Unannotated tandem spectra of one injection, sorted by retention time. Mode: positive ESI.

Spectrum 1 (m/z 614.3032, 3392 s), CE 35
Mz=595.522 h=10000; Mz=596.672 h=9253; Mz=569.031 h=8892; Mz=578.060 h=6211; Mz=578.768 h=3684; Mz=567.755 h=2712; Mz=269.128 h=2505; Mz=575.901 h=2434; Mz=550.531 h=2391; Mz=590.282 h=2335; Mz=463.162 h=2316; Mz=496.409 h=2197; Mz=367.372 h=1769; Mz=594.689 h=1768

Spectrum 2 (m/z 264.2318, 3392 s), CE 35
Mz=219.172 h=10000; Mz=246.242 h=194; Mz=222.986 h=132

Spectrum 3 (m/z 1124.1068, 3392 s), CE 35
Mz=1109.422 h=10000; Mz=1041.784 h=9888; Mz=992.129 h=9760; Mz=991.194 h=7682; Mz=1088.711 h=6682; Mz=779.361 h=1866; Mz=990.442 h=1759

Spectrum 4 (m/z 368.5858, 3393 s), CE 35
Mz=350.312 h=10000; Mz=351.273 h=7876; Mz=327.101 h=5278; Mz=349.709 h=1481; Mz=333.169 h=1320; Mz=116.042 h=1122; Mz=325.021 h=1046; Mz=280.111 h=903; Mz=313.197 h=743; Mz=177.068 h=728; Mz=267.904 h=665; Mz=309.006 h=588; Mz=332.363 h=584; Mz=345.875 h=583

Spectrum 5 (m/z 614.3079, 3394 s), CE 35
Mz=596.439 h=10000; Mz=555.246 h=3157; Mz=587.808 h=2979; Mz=595.608 h=2915; Mz=592.951 h=2759; Mz=597.435 h=1892; Mz=585.647 h=1372; Mz=374.093 h=1086; Mz=286.724 h=1016; Mz=599.933 h=865; Mz=584.531 h=802; Mz=567.727 h=729; Mz=605.233 h=691; Mz=515.339 h=609

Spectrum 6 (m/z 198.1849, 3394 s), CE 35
Mz=83.043 h=10000; Mz=96.940 h=9243; Mz=107.055 h=6548; Mz=69.055 h=5786; Mz=157.049 h=4802; Mz=121.060 h=4744; Mz=95.022 h=4336; Mz=180.105 h=4246; Mz=92.933 h=3879; Mz=81.040 h=3789; Mz=110.926 h=2820; Mz=100.106 h=2659; Mz=86.034 h=2421; Mz=114.145 h=2362

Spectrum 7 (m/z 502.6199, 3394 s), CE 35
Mz=485.240 h=10000; Mz=484.311 h=8027; Mz=466.143 h=2844; Mz=350.957 h=2749; Mz=457.209 h=2333; Mz=429.982 h=1276; Mz=416.215 h=1192; Mz=431.349 h=1179; Mz=478.954 h=1174; Mz=456.310 h=1026; Mz=405.241 h=872; Mz=216.273 h=848; Mz=461.466 h=840; Mz=464.729 h=803

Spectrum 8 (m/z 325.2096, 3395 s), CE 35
Mz=269.180 h=10000; Mz=268.161 h=9414; Mz=307.206 h=1063; Mz=212.112 h=410; Mz=213.055 h=293

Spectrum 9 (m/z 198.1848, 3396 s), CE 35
Mz=83.033 h=10000; Mz=97.036 h=9604; Mz=107.017 h=6143; Mz=81.095 h=5649; Mz=156.939 h=5015; Mz=92.968 h=5000; Mz=69.048 h=4709; Mz=121.081 h=4153; Mz=95.071 h=3721; Mz=111.064 h=3403; Mz=100.087 h=3108; Mz=114.108 h=2939; Mz=180.143 h=2849; Mz=128.131 h=2617

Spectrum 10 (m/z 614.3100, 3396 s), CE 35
Mz=596.438 h=10000; Mz=567.709 h=8740; Mz=510.718 h=5137; Mz=597.563 h=4348; Mz=564.530 h=4324; Mz=584.419 h=3379; Mz=595.463 h=3225; Mz=589.096 h=2590; Mz=287.266 h=2496; Mz=558.760 h=2274; Mz=534.929 h=1958; Mz=572.533 h=1892; Mz=373.868 h=1810; Mz=528.093 h=1666

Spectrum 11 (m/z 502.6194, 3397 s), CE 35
Mz=485.141 h=10000; Mz=473.144 h=5044; Mz=441.277 h=3323; Mz=493.027 h=2654; Mz=460.077 h=2000; Mz=475.124 h=1981; Mz=459.274 h=1897; Mz=438.986 h=1809; Mz=481.490 h=1769; Mz=458.051 h=1581; Mz=484.043 h=1221; Mz=350.960 h=1152; Mz=406.074 h=1060; Mz=494.372 h=1024

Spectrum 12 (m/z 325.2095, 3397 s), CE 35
Mz=269.249 h=10000; Mz=268.206 h=7568; Mz=307.094 h=1252; Mz=213.043 h=417; Mz=247.263 h=191; Mz=267.245 h=145; Mz=309.375 h=124; Mz=283.982 h=110; Mz=199.231 h=110

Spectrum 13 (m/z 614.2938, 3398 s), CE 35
Mz=596.636 h=10000; Mz=585.824 h=4209; Mz=604.365 h=3733; Mz=595.722 h=3230; Mz=599.849 h=2583; Mz=459.345 h=2554; Mz=597.388 h=2433; Mz=559.502 h=2069; Mz=341.073 h=2059; Mz=457.761 h=1862; Mz=515.543 h=1807; Mz=586.451 h=1462; Mz=462.813 h=1383; Mz=549.100 h=1329

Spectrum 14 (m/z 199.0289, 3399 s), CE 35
Mz=157.909 h=10000; Mz=96.982 h=2808; Mz=83.089 h=2576; Mz=121.079 h=1956; Mz=68.965 h=1757; Mz=111.076 h=1648; Mz=107.050 h=1506; Mz=114.139 h=1373; Mz=81.072 h=1349; Mz=100.045 h=1218; Mz=93.001 h=1207; Mz=94.989 h=1155; Mz=128.151 h=902; Mz=181.013 h=846

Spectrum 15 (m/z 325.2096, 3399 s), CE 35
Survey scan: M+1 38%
Mz=269.248 h=10000; Mz=268.175 h=9282; Mz=307.178 h=999; Mz=212.063 h=421; Mz=213.129 h=298; Mz=247.220 h=158; Mz=279.269 h=147; Mz=283.901 h=142; Mz=283.227 h=132

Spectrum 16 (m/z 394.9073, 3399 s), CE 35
Mz=377.293 h=10000; Mz=349.046 h=1147; Mz=352.397 h=1103; Mz=353.164 h=870; Mz=293.105 h=513; Mz=353.909 h=485; Mz=359.407 h=404; Mz=339.095 h=401; Mz=278.245 h=378; Mz=386.342 h=370; Mz=316.291 h=350; Mz=325.169 h=323; Mz=333.124 h=310; Mz=248.144 h=298

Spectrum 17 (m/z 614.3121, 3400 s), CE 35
Mz=596.498 h=10000; Mz=595.496 h=5977; Mz=487.734 h=5562; Mz=568.925 h=4385; Mz=598.743 h=4343; Mz=567.673 h=4102; Mz=570.096 h=2722; Mz=578.516 h=1937; Mz=493.416 h=1931; Mz=585.415 h=1808; Mz=410.320 h=1752; Mz=561.697 h=1748; Mz=534.835 h=1608; Mz=555.695 h=1528

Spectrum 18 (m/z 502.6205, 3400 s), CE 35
Mz=484.272 h=10000; Mz=485.349 h=9180; Mz=482.498 h=5308; Mz=476.045 h=4207; Mz=438.021 h=3660; Mz=457.297 h=3550; Mz=410.265 h=2766; Mz=460.856 h=1996; Mz=414.324 h=1959; Mz=253.283 h=1897; Mz=474.329 h=1875; Mz=390.090 h=1665; Mz=439.181 h=1556; Mz=403.993 h=1486

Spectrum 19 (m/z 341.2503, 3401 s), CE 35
Mz=323.248 h=10000; Mz=312.357 h=1021; Mz=313.237 h=475; Mz=135.003 h=459; Mz=305.349 h=417; Mz=243.287 h=414; Mz=294.159 h=312; Mz=121.109 h=311; Mz=149.150 h=268; Mz=231.214 h=255; Mz=239.124 h=249; Mz=161.076 h=229; Mz=146.981 h=191; Mz=300.313 h=187

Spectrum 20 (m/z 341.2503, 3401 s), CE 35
Mz=325.320 h=10000; Mz=315.370 h=715; Mz=307.260 h=451; Mz=302.083 h=398; Mz=283.224 h=250; Mz=137.163 h=243; Mz=308.155 h=190; Mz=301.195 h=133; Mz=159.072 h=128; Mz=171.220 h=112; Mz=298.972 h=104

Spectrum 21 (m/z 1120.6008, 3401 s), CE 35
Mz=890.208 h=10000; Mz=1102.203 h=6333; Mz=990.090 h=5269; Mz=1111.370 h=5024; Mz=1102.934 h=3645; Mz=684.702 h=1127; Mz=1048.144 h=854

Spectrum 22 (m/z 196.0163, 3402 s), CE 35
Mz=138.000 h=10000; Mz=154.964 h=9644; Mz=139.060 h=1841; Mz=178.166 h=989; Mz=152.030 h=671; Mz=177.089 h=605; Mz=149.085 h=490; Mz=133.021 h=413; Mz=151.199 h=300; Mz=172.843 h=289; Mz=153.957 h=288; Mz=124.060 h=286; Mz=150.028 h=279; Mz=183.132 h=267

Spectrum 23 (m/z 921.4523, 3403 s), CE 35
Mz=790.131 h=10000; Mz=901.889 h=3481; Mz=678.472 h=3267; Mz=885.285 h=2455; Mz=883.291 h=2300; Mz=541.270 h=2234; Mz=645.209 h=2225; Mz=814.226 h=1796; Mz=795.223 h=1600; Mz=880.440 h=1365; Mz=851.414 h=1331; Mz=838.716 h=1312; Mz=658.275 h=823

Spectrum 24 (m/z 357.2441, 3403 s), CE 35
Mz=339.331 h=10000; Mz=321.333 h=1460; Mz=310.918 h=442; Mz=296.190 h=436; Mz=245.237 h=399; Mz=316.180 h=396; Mz=257.139 h=374; Mz=255.195 h=290; Mz=325.256 h=208; Mz=209.026 h=158; Mz=287.244 h=146; Mz=269.132 h=145; Mz=243.223 h=143; Mz=250.871 h=132

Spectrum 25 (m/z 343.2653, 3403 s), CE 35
Mz=325.344 h=10000; Mz=314.374 h=3987; Mz=301.971 h=634; Mz=307.211 h=542; Mz=296.743 h=319; Mz=247.181 h=309; Mz=301.309 h=264; Mz=201.025 h=208; Mz=303.026 h=186; Mz=254.884 h=174; Mz=287.321 h=166; Mz=329.230 h=162; Mz=130.989 h=138; Mz=333.871 h=138

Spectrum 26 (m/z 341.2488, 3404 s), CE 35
Mz=323.241 h=10000; Mz=149.114 h=406; Mz=322.322 h=392; Mz=121.023 h=374; Mz=247.141 h=351; Mz=299.344 h=314; Mz=299.955 h=300; Mz=296.170 h=283; Mz=239.105 h=282; Mz=295.216 h=279; Mz=203.078 h=277; Mz=146.997 h=241; Mz=305.299 h=198; Mz=297.240 h=190

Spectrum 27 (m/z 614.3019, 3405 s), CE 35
Mz=596.052 h=10000; Mz=596.868 h=4128; Mz=567.644 h=2290; Mz=526.525 h=2129; Mz=553.326 h=1968; Mz=329.279 h=1858; Mz=590.205 h=1805; Mz=447.255 h=1772; Mz=592.054 h=1530; Mz=426.350 h=1482; Mz=594.261 h=1470; Mz=571.322 h=1427; Mz=468.947 h=1273; Mz=459.034 h=1247

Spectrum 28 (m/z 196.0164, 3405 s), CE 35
Mz=154.831 h=10000; Mz=138.027 h=8608; Mz=139.113 h=1522; Mz=178.154 h=1309; Mz=184.219 h=1110; Mz=151.966 h=634; Mz=172.908 h=493; Mz=167.075 h=454; Mz=177.091 h=429; Mz=151.080 h=401; Mz=187.044 h=398; Mz=133.158 h=377; Mz=110.013 h=314; Mz=88.918 h=240

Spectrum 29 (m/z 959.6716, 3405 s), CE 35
Mz=941.034 h=10000; Mz=912.975 h=6841; Mz=932.838 h=5938; Mz=921.142 h=5474; Mz=837.817 h=4971; Mz=939.883 h=3098; Mz=922.919 h=2776; Mz=913.696 h=2229; Mz=917.295 h=2021; Mz=739.379 h=1967; Mz=937.712 h=1688; Mz=838.756 h=1639; Mz=903.347 h=1442

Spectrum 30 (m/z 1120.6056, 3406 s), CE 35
Mz=990.074 h=10000; Mz=1077.604 h=8267; Mz=775.064 h=7178; Mz=1024.038 h=4651; Mz=778.232 h=1986

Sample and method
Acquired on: LTQ-FT (Thermo Fisher Scientific)
This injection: a blank or control run
Title: LC-MS analysis of parsley
Accession: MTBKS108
